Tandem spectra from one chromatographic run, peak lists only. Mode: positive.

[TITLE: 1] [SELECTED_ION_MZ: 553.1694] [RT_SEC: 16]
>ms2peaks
103.947 : 23
104.108 : 132
185.955 : 22
201.931 : 82
212.856 : 34
234.838 : 31
236.992 : 241
280.092 : 45
295.993 : 24
296.067 : 999
297.072 : 59
298.066 : 144
394.024 : 29
553.171 : 197

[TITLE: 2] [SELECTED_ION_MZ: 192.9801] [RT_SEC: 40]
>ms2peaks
107.959 : 43
136.954 : 45
145.965 : 62
146.027 : 77
148.990 : 314
157.011 : 77
163.968 : 43
164.030 : 48
164.984 : 550
166.001 : 59
167.092 : 56
174.018 : 65
181.080 : 45
192.980 : 999

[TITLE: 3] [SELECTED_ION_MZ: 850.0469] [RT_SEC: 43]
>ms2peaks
175.992 : 65
291.071 : 77
292.068 : 69
339.940 : 131
385.931 : 52
431.964 : 57
442.004 : 61
511.961 : 61
669.446 : 67
807.878 : 79
808.002 : 999
809.010 : 204
846.950 : 54
850.046 : 285

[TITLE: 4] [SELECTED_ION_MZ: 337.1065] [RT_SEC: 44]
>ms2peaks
97.029 : 81
98.986 : 134
148.988 : 97
160.079 : 102
171.984 : 81
223.115 : 122
242.977 : 89
244.954 : 102
244.997 : 97
261.032 : 85
262.956 : 77
329.200 : 97
335.210 : 93
337.102 : 999

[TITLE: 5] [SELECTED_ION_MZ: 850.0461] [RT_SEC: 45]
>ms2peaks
166.035 : 36
243.941 : 38
262.010 : 36
299.936 : 44
359.964 : 33
370.975 : 37
388.991 : 34
563.962 : 38
675.870 : 42
675.977 : 69
808.001 : 999
809.001 : 116
810.018 : 33
850.041 : 364

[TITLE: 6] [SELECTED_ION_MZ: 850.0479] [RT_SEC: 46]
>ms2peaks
137.049 : 50
245.919 : 43
263.921 : 46
308.956 : 39
350.854 : 56
410.941 : 40
489.507 : 43
563.966 : 93
705.145 : 45
759.004 : 43
807.857 : 43
807.999 : 999
809.007 : 101
850.044 : 438

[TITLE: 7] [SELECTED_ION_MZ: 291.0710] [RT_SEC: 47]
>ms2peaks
107.083 : 120
125.096 : 94
137.998 : 94
159.029 : 707
164.022 : 159
175.032 : 81
179.026 : 94
208.977 : 99
212.054 : 111
249.119 : 150
261.001 : 90
276.136 : 120
279.872 : 90
291.068 : 999

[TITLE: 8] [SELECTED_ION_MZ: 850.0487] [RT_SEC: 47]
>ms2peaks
137.046 : 92
137.163 : 74
248.915 : 101
299.927 : 69
431.942 : 83
470.810 : 76
512.805 : 67
543.964 : 148
560.967 : 65
676.962 : 65
707.424 : 65
808.002 : 999
809.005 : 356
850.058 : 280

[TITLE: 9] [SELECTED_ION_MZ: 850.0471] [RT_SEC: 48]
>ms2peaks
175.989 : 47
254.949 : 50
254.977 : 41
433.520 : 65
457.469 : 45
543.955 : 41
563.968 : 59
583.985 : 68
640.824 : 51
663.038 : 48
676.976 : 48
808.003 : 999
809.008 : 109
850.059 : 488

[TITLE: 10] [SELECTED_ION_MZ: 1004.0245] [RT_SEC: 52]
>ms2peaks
81.039 : 58
505.659 : 85
632.482 : 67
700.829 : 62
785.123 : 60
789.957 : 55
796.446 : 55
850.847 : 62
902.024 : 55
922.014 : 111
943.858 : 131
943.991 : 999
944.992 : 157
945.165 : 76

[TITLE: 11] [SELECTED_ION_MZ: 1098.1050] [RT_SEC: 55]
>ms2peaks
160.076 : 999
161.078 : 186
177.103 : 878
178.108 : 125
179.107 : 37
195.020 : 63
444.454 : 37
552.579 : 38
565.844 : 38
584.966 : 38
789.985 : 66
813.499 : 38
922.009 : 69
1005.966 : 65

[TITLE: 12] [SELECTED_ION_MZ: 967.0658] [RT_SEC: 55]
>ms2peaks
135.001 : 69
453.941 : 64
505.615 : 66
633.140 : 76
641.685 : 74
677.974 : 121
715.715 : 74
726.691 : 69
747.767 : 69
770.834 : 66
811.879 : 62
922.017 : 999
922.513 : 69
923.011 : 316

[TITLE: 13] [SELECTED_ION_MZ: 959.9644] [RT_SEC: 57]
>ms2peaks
305.260 : 60
386.463 : 63
484.964 : 68
490.910 : 58
492.039 : 71
509.353 : 76
516.268 : 100
634.310 : 58
683.669 : 95
748.409 : 76
777.417 : 60
922.013 : 150
957.998 : 118
959.967 : 999

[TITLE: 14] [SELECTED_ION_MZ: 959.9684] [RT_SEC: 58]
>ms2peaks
353.915 : 64
442.486 : 52
494.397 : 52
601.945 : 76
622.770 : 62
699.825 : 68
705.018 : 72
754.403 : 78
757.325 : 64
786.989 : 60
922.016 : 155
942.667 : 52
957.991 : 48
959.962 : 999

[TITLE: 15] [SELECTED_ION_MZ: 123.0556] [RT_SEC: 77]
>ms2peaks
88.022 : 46
90.949 : 46
94.080 : 47
105.042 : 47
123.055 : 999

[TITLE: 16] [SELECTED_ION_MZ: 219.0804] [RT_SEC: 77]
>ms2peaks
86.957 : 110
86.988 : 75
105.035 : 79
116.019 : 130
116.050 : 144
116.070 : 147
120.080 : 86
186.086 : 133
187.095 : 79
191.068 : 82
196.049 : 140
202.000 : 99
202.043 : 86
219.079 : 999

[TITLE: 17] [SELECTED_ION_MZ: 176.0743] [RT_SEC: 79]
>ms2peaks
84.956 : 54
86.985 : 70
87.027 : 124
104.992 : 47
113.044 : 50
119.052 : 104
130.069 : 45
131.004 : 54
135.946 : 59
158.002 : 68
159.046 : 198
160.044 : 50
167.022 : 74
176.072 : 999

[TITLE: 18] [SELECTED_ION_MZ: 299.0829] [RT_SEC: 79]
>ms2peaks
90.044 : 35
95.084 : 33
97.032 : 94
136.061 : 999
137.064 : 76
157.062 : 38
166.071 : 139
177.004 : 47
186.087 : 54
221.060 : 207
239.249 : 43
251.096 : 49
297.342 : 38
299.082 : 106

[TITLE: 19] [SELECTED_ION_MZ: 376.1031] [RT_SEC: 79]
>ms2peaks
109.055 : 62
119.037 : 59
122.027 : 86
136.063 : 999
153.091 : 60
164.085 : 55
251.014 : 57
251.068 : 135
257.124 : 64
302.944 : 66
334.347 : 60
352.351 : 93
353.226 : 75
376.102 : 357

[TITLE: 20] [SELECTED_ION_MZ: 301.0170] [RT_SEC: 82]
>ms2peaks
167.115 : 75
183.152 : 73
185.084 : 135
186.094 : 587
187.097 : 151
203.098 : 64
204.041 : 75
219.043 : 104
221.058 : 999
222.062 : 91
223.053 : 366
273.037 : 66
283.077 : 89
301.020 : 326

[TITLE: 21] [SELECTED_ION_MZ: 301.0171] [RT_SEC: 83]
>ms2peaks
84.034 : 56
169.062 : 123
185.078 : 128
186.091 : 359
204.033 : 82
205.033 : 67
219.042 : 60
220.976 : 58
221.060 : 999
222.062 : 248
223.056 : 224
225.776 : 55
256.901 : 60
260.907 : 56

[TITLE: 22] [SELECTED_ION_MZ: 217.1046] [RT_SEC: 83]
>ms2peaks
102.091 : 93
121.068 : 78
165.006 : 82
176.039 : 82
183.034 : 45
190.003 : 116
190.962 : 63
195.014 : 112
195.980 : 71
200.090 : 78
201.082 : 78
211.011 : 89
217.104 : 999

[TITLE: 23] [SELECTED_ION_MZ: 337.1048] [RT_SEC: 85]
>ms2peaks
89.056 : 67
110.073 : 67
145.058 : 60
176.128 : 72
200.006 : 58
212.022 : 67
212.069 : 58
218.996 : 79
237.079 : 58
263.008 : 86
263.289 : 89
295.894 : 65
335.162 : 86
337.103 : 999

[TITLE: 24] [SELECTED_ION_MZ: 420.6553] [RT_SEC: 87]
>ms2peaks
116.036 : 79
184.084 : 61
229.010 : 69
232.106 : 103
240.011 : 56
281.113 : 57
296.136 : 91
302.106 : 77
331.219 : 61
363.146 : 315
385.470 : 76
410.891 : 86
418.036 : 66
420.660 : 999

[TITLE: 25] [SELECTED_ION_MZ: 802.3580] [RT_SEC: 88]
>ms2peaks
185.092 : 132
186.097 : 74
196.061 : 125
211.147 : 65
213.089 : 133
214.086 : 80
235.093 : 56
243.107 : 79
326.170 : 112
327.125 : 63
443.140 : 57
454.234 : 64
568.263 : 71
802.359 : 999

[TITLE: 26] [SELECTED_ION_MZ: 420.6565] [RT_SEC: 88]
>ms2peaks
88.038 : 116
91.103 : 132
118.064 : 132
178.110 : 132
232.105 : 169
266.116 : 124
269.090 : 144
279.030 : 120
318.153 : 132
341.125 : 160
344.851 : 128
363.151 : 148
413.150 : 132
420.659 : 999

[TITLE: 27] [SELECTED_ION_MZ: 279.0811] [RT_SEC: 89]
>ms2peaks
99.999 : 87
120.084 : 103
132.010 : 726
146.026 : 115
146.061 : 259
147.066 : 101
148.076 : 999
159.070 : 140
160.078 : 139
173.029 : 105
174.084 : 247
190.036 : 267
193.040 : 103
279.080 : 504

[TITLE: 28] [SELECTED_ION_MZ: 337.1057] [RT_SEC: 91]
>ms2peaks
84.080 : 127
98.056 : 97
136.061 : 157
148.100 : 103
200.962 : 103
233.046 : 112
243.037 : 115
261.081 : 124
286.142 : 100
291.159 : 127
299.000 : 87
304.168 : 97
324.849 : 106
337.106 : 999

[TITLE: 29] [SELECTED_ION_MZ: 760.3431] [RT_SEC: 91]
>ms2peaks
129.103 : 169
167.072 : 64
185.097 : 118
199.073 : 67
213.087 : 272
326.172 : 101
327.179 : 69
402.129 : 51
442.116 : 45
454.226 : 44
511.252 : 49
607.646 : 61
678.315 : 69
760.347 : 999

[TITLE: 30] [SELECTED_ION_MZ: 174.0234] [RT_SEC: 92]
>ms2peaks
110.937 : 41
122.019 : 41
128.015 : 126
132.013 : 118
135.007 : 62
149.943 : 68
150.017 : 270
153.013 : 59
165.008 : 91
168.971 : 79
174.022 : 999

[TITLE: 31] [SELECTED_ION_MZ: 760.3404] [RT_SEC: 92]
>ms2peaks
129.100 : 69
185.091 : 140
201.086 : 74
230.120 : 82
322.151 : 98
371.241 : 76
497.065 : 74
513.464 : 76
705.239 : 82
738.512 : 76
743.323 : 87
758.257 : 120
758.821 : 71
760.338 : 999

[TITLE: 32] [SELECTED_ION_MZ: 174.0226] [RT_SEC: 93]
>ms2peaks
86.006 : 161
100.032 : 141
122.020 : 52
128.016 : 83
132.002 : 75
134.007 : 77
134.060 : 60
150.015 : 388
153.000 : 55
169.946 : 55
174.024 : 999

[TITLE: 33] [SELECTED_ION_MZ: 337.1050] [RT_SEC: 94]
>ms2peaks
85.066 : 86
113.065 : 75
116.070 : 72
122.997 : 95
130.057 : 70
141.021 : 78
159.080 : 81
169.021 : 70
171.982 : 78
189.032 : 81
216.054 : 81
261.030 : 97
263.005 : 70
337.107 : 999

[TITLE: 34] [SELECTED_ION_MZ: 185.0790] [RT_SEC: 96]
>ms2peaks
98.970 : 59
113.964 : 94
114.970 : 125
117.969 : 62
140.062 : 66
141.957 : 100
159.051 : 56
160.973 : 66
161.969 : 84
162.993 : 62
163.942 : 62
167.935 : 62
178.965 : 72
185.079 : 999

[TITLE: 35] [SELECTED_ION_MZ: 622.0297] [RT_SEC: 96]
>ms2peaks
152.059 : 49
168.001 : 36
243.872 : 42
290.939 : 30
333.951 : 35
351.958 : 31
393.974 : 33
455.990 : 28
476.015 : 48
477.996 : 68
496.027 : 29
540.008 : 154
620.256 : 31
622.029 : 999

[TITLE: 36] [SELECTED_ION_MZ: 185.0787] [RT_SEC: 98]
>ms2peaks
89.059 : 91
113.950 : 88
113.962 : 71
125.096 : 68
130.890 : 65
143.083 : 88
160.910 : 75
161.073 : 88
161.104 : 71
161.941 : 107
164.988 : 75
181.975 : 78
182.108 : 140
185.080 : 999

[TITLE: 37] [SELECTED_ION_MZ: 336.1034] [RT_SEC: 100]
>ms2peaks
110.071 : 134
129.099 : 137
134.061 : 155
148.077 : 298
174.078 : 386
185.070 : 134
189.034 : 392
190.031 : 301
192.046 : 143
201.101 : 146
201.124 : 128
203.054 : 146
327.316 : 118
336.102 : 999

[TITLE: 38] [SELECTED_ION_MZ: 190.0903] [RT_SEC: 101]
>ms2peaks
84.080 : 154
101.041 : 125
117.050 : 110
144.089 : 101
145.956 : 77
149.008 : 135
157.989 : 82
163.944 : 125
167.975 : 149
173.971 : 125
182.954 : 77
190.092 : 999

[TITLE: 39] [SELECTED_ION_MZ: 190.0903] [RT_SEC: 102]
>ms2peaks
86.101 : 44
88.025 : 63
105.003 : 54
121.964 : 42
144.090 : 105
155.084 : 65
160.920 : 56
162.962 : 39
163.977 : 44
167.978 : 39
173.060 : 60
178.068 : 77
184.027 : 42
190.092 : 999

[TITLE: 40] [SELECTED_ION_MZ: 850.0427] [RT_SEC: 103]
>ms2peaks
186.142 : 94
228.917 : 92
305.963 : 94
362.369 : 123
401.932 : 80
470.902 : 82
559.015 : 80
563.966 : 104
652.993 : 97
675.991 : 246
678.173 : 80
808.002 : 999
809.005 : 304
850.055 : 343

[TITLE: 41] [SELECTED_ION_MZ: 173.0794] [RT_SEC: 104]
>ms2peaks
84.960 : 77
98.064 : 103
131.001 : 54
132.006 : 180
142.991 : 126
143.976 : 172
150.013 : 142
167.027 : 122
173.080 : 999

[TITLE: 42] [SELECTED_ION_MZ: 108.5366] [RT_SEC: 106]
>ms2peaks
87.004 : 711
95.978 : 484
96.011 : 999
98.108 : 166

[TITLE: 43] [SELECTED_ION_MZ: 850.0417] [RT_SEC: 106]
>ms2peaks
162.068 : 67
252.133 : 78
474.253 : 67
544.210 : 67
548.280 : 65
561.932 : 80
579.143 : 73
583.972 : 73
607.026 : 86
658.374 : 67
670.808 : 73
675.976 : 160
807.998 : 999
831.551 : 67

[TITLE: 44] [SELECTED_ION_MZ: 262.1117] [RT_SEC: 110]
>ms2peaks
85.009 : 118
97.008 : 131
109.102 : 136
140.106 : 104
164.990 : 104
167.023 : 203
182.074 : 136
186.946 : 127
186.988 : 203
190.026 : 104
216.982 : 140
217.994 : 113
223.051 : 212
262.110 : 999

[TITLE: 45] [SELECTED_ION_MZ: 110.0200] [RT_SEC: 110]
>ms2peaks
77.999 : 113
87.004 : 999
88.005 : 83
96.008 : 598
97.013 : 110
99.010 : 242
99.951 : 80
105.013 : 56

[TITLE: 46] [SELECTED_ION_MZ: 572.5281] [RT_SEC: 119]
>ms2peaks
129.104 : 134
133.046 : 112
196.086 : 96
211.146 : 102
303.203 : 96
316.714 : 112
362.215 : 102
424.724 : 128
511.523 : 96
526.432 : 102
526.509 : 999
527.605 : 115
569.982 : 121
570.909 : 109

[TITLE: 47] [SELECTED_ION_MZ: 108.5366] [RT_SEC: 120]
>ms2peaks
84.962 : 293
87.005 : 999
88.951 : 174
96.012 : 578
99.948 : 110

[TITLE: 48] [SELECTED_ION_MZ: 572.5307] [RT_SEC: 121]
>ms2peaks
131.000 : 259
332.126 : 162
342.920 : 162
352.968 : 222
452.494 : 162
508.016 : 157
518.593 : 185
526.507 : 999
527.004 : 601
527.073 : 176
547.019 : 273
563.950 : 314
565.956 : 157
568.127 : 185

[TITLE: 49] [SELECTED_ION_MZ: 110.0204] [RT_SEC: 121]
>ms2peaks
82.998 : 338
87.005 : 999
87.096 : 212
90.944 : 102
96.009 : 653
96.090 : 268
97.008 : 260
107.013 : 362
108.020 : 197

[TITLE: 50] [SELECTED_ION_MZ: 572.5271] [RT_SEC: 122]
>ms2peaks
131.004 : 183
149.011 : 314
181.101 : 140
226.131 : 157
315.913 : 135
424.069 : 140
433.656 : 135
453.969 : 148
476.161 : 175
526.508 : 999
527.024 : 292
547.016 : 257
569.927 : 157
570.271 : 144

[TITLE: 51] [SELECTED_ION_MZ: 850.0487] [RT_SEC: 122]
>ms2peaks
226.078 : 89
317.936 : 115
417.075 : 105
419.045 : 97
448.231 : 102
640.881 : 97
655.979 : 91
675.980 : 132
692.999 : 91
780.843 : 145
801.996 : 99
808.005 : 999
809.006 : 118
850.061 : 311

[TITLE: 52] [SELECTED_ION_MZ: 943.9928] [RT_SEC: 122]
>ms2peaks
242.911 : 135
254.870 : 140
256.030 : 110
423.673 : 174
503.975 : 119
531.365 : 110
598.980 : 106
629.137 : 199
654.657 : 114
690.438 : 161
922.008 : 161
924.930 : 148
939.874 : 119
943.983 : 999

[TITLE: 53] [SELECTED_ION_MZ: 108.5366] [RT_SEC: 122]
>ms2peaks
78.001 : 201
82.999 : 206
86.004 : 151
87.004 : 999
96.008 : 229

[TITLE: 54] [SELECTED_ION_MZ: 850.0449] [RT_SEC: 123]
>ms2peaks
175.991 : 80
231.093 : 92
245.933 : 87
365.954 : 82
379.706 : 80
420.004 : 85
454.940 : 80
563.966 : 100
675.967 : 82
675.994 : 92
808.003 : 999
809.001 : 209
847.631 : 82
850.043 : 443

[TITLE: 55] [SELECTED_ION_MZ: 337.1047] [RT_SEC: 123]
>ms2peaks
105.070 : 107
112.017 : 115
160.022 : 137
172.863 : 107
223.055 : 98
238.878 : 85
245.171 : 94
262.159 : 107
264.191 : 94
319.295 : 115
319.385 : 132
320.293 : 137
335.164 : 213
337.106 : 999

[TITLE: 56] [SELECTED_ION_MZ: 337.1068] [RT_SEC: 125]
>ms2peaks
129.095 : 105
132.100 : 124
143.994 : 93
149.016 : 102
163.048 : 87
191.948 : 96
197.000 : 93
204.056 : 99
255.004 : 90
264.007 : 136
294.101 : 121
304.089 : 87
319.290 : 96
337.106 : 999

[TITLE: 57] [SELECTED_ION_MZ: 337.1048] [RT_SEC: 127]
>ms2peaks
80.952 : 147
126.056 : 120
129.064 : 129
131.004 : 124
140.068 : 124
152.992 : 157
160.073 : 110
173.065 : 106
205.040 : 166
253.184 : 161
262.990 : 115
293.139 : 212
307.146 : 120
337.105 : 999

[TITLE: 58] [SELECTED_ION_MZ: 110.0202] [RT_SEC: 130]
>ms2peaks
87.003 : 263
96.009 : 999
99.013 : 114
105.016 : 127
108.016 : 123
110.019 : 184

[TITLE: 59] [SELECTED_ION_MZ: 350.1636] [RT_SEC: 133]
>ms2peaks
132.013 : 233
167.095 : 61
169.074 : 63
173.126 : 76
195.081 : 65
198.987 : 82
212.114 : 182
223.047 : 61
230.116 : 100
232.116 : 74
258.117 : 195
295.003 : 60
311.072 : 71
350.164 : 999

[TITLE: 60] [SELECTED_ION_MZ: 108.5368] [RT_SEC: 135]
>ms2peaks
77.998 : 999
87.007 : 460
98.014 : 491
99.014 : 523
99.947 : 523
100.136 : 174
105.017 : 428

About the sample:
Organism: Mus musculus
Instrument: Bruker impact HD (Q-TOF)
Preparation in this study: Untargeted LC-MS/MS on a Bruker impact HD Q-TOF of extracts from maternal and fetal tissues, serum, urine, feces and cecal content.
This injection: time: embryonic day 17.5; material: maternal small intestine
Project: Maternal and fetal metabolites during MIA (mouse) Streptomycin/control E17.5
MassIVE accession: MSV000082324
